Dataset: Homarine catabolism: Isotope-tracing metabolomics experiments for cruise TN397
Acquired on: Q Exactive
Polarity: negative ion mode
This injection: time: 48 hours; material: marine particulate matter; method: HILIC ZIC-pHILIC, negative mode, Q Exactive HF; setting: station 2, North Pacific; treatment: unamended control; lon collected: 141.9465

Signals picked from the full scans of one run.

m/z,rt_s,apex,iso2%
132.056,686,1.2e6,-
92.024,686,7.3e5,-
148.051,686,4.6e5,-
115.003,693,1.9e6,-
61.017,693,7.2e5,-
91.029,694,9.2e5,-
90.970,694,6.6e5,-
71.013,694,4.7e5,-
318.096,695,1.3e6,-
95.979,695,6.2e5,-
171.006,695,1.2e6,-
90.970,696,6.2e5,-
165.019,698,4.0e6,-
121.028,698,1.6e6,-
146.045,698,6.9e5,-
74.993,699,1.0e6,-
76.969,701,1.1e6,-
104.034,702,7.6e5,-
94.979,703,1.9e7,-
172.957,703,3.3e6,-
83.024,703,1.7e6,-
154.947,703,9.9e5,-
95.979,703,9.8e5,-
66.009,703,4.5e5,-
96.976,704,6.6e5,-
208.934,705,1.0e6,-
80.964,706,7.5e5,-
61.987,708,2.7e6,-
214.048,708,2.0e6,-
211.037,709,7.2e5,-
109.040,720,1.4e6,-
74.024,720,4.6e5,-
91.029,721,1.0e6,-
120.056,721,5.0e5,-
61.017,725,8.5e5,-
146.045,726,2.3e7,-
102.055,726,2.8e6,-
128.034,726,2.2e6,-
61.996,727,6.1e5,-
65.013,729,1.1e6,-
82.040,729,6.6e5,-
66.009,729,4.8e5,-
74.993,730,8.4e5,-
61.017,731,9.7e5,-
61.017,732,5.4e5,-
81.045,732,4.7e5,-
317.055,734,1.1e7,5
80.964,734,9.4e5,-
61.987,737,2.4e6,-
90.970,739,7.3e5,-
131.035,739,4.3e5,-
61.001,741,5.5e5,-
160.061,742,5.6e5,-
90.970,743,7.6e5,-
172.957,743,6.9e5,-
132.029,746,2.8e6,-
83.024,747,1.7e6,-
145.051,747,6.5e5,-
136.051,747,4.5e5,-
107.035,748,1.7e6,-
91.029,748,1.1e6,-
132.056,748,1.0e6,-
90.970,748,8.0e5,-
105.045,748,4.8e5,-
91.029,755,1.0e6,-
82.029,755,4.7e5,-
109.040,760,1.6e6,-
91.029,760,1.1e6,-
68.013,760,6.5e5,-
61.017,763,7.6e5,-
92.024,766,7.2e5,-
61.987,769,2.2e6,-
171.006,769,8.1e5,-
61.996,769,4.7e5,-
147.029,771,6.1e5,-
117.018,773,2.0e6,-
61.017,773,4.8e5,-
145.013,782,1.2e6,-
131.035,787,4.2e5,-
76.987,788,5.7e5,-
61.996,789,4.5e5,-
175.024,804,1.7e6,-
61.987,807,1.9e6,-
165.019,807,5.2e5,-
80.964,809,1.0e6,-
103.003,811,4.6e5,-
133.013,815,3.2e6,1
61.017,816,7.6e5,-
61.017,825,4.3e5,-
109.040,830,8.1e5,-
179.056,835,4.4e5,-
80.964,836,9.1e5,-
61.017,838,5.1e5,-
61.996,843,5.0e5,-
109.040,846,9.8e5,-
90.970,863,1.4e6,-
74.993,867,1.7e6,-
96.959,871,6.7e5,-
98.966,876,1.6e6,-
96.713,878,9.1e5,-
61.996,879,1.1e6,-
61.115,879,4.3e5,-
314.865,880,3.8e6,35
79.956,880,3.3e6,-
330.842,880,1.1e6,-
174.937,880,6.3e5,-
412.832,880,5.9e5,-
226.875,880,4.4e5,-
96.959,881,1.1e9,5
194.927,881,1.3e8,9
97.958,881,9.9e6,-
195.926,881,2.1e6,-
100.959,881,6.6e5,-
95.951,881,5.0e5,-
292.895,882,2.0e6,-
176.997,882,9.2e5,-
216.909,882,9.2e5,-
232.874,882,5.2e5,-
96.977,883,1.9e6,-
96.942,883,1.6e6,-
390.863,883,5.9e5,-
505.856,883,5.2e5,-
81.952,883,4.4e5,-
176.916,884,1.4e6,-
97.965,884,4.3e5,-
61.995,885,1.1e7,-
96.909,885,3.4e6,-
61.017,885,1.7e6,-
61.001,886,9.0e5,-
407.889,886,4.5e5,-
97.206,887,1.2e6,-
80.964,888,1.1e6,-
106.040,890,6.5e6,-
136.939,890,2.1e6,-
107.035,890,2.0e6,-
61.017,890,1.6e6,-
91.029,890,1.1e6,-
132.056,890,9.1e5,-
96.910,890,7.6e5,-
92.024,890,6.1e5,-
191.019,890,5.7e5,-
216.897,891,1.3e6,-
62.996,893,7.6e6,-
61.001,895,9.8e5,-
96.977,896,7.4e5,-
152.917,896,6.9e5,-
118.941,897,4.5e5,-
61.987,900,2.0e6,-
109.040,906,1.3e6,-
61.987,911,1.6e6,-
88.987,911,1.6e6,-
61.017,913,4.3e5,-
61.987,919,1.5e6,-
61.017,929,5.0e5,-
61.996,931,4.3e5,-
61.017,939,5.9e5,-
98.966,945,1.3e6,-
80.964,947,1.0e6,-
109.040,950,1.3e6,-
61.996,951,5.1e5,-
61.987,955,1.6e6,-
61.017,955,4.8e5,-
109.040,960,1.2e6,-
61.017,964,5.8e5,-
61.000,968,4.6e5,-
132.983,969,4.3e5,-
61.987,972,1.4e6,-
116.928,973,7.7e5,-
91.029,976,9.9e5,-
61.996,976,4.8e5,-
96.959,985,1.5e6,-
109.040,986,1.5e6,-
91.029,986,1.0e6,-
61.017,989,6.3e5,-
116.928,993,8.1e5,-
96.959,996,1.2e6,-
80.964,1006,8.6e5,-
96.959,1007,9.3e5,-
61.996,1007,5.6e5,-
116.928,1010,1.0e6,-
91.029,1011,1.1e6,-
122.035,1012,4.7e5,-
61.987,1017,1.4e6,-
61.017,1018,5.5e5,-
91.029,1023,9.4e5,-
92.024,1026,8.3e5,-
122.035,1026,4.5e5,-
96.959,1027,1.5e6,-
116.928,1027,1.0e6,-
132.056,1027,9.1e5,-
96.959,1031,1.9e6,-
61.996,1031,5.3e5,-
132.056,1035,1.1e6,-
61.987,1036,1.5e6,-
91.029,1036,1.3e6,-
61.017,1039,5.4e5,-
80.964,1045,7.1e5,-
122.035,1045,4.9e5,-
116.928,1045,1.3e6,-
61.987,1048,1.3e6,-
